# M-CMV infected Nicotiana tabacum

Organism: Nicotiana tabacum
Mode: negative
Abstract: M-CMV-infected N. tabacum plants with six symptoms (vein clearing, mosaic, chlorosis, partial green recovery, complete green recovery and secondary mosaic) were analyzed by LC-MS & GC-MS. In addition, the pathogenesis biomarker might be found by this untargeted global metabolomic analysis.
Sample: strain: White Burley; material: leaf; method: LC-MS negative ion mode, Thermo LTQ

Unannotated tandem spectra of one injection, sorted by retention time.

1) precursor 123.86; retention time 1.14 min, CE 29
peaks = {61.79: 10000, 79.17: 1521, 79.77: 6133, 104.89: 608, 123.89: 1442}

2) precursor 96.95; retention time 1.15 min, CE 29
peaks = {52.68: 145, 96.76: 10000}

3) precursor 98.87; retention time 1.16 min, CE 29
peaks = {54.79: 338, 98.82: 10000}

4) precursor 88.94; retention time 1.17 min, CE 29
peaks = {70.88: 22, 76.11: 4, 88.81: 10000}

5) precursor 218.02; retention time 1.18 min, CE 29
peaks = {120.75: 10000}

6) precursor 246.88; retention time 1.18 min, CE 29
peaks = {161.02: 3391, 202.96: 10000}

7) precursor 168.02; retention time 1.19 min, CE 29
peaks = {123.87: 10000, 147.81: 7979}

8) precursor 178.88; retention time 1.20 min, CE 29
peaks = {88.86: 1096, 92.88: 374, 118.78: 1387, 134.77: 10000, 135.77: 503, 143.01: 1348, 160.84: 2249, 162.92: 4082}

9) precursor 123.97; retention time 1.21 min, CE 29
peaks = {61.84: 10000, 79.52: 7573, 104.77: 682, 123.89: 1134}

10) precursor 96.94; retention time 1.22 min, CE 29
peaks = {52.80: 191, 96.73: 10000}

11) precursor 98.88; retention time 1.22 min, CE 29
peaks = {54.65: 268, 98.74: 10000}

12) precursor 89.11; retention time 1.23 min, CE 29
peaks = {87.93: 903, 88.77: 10000}
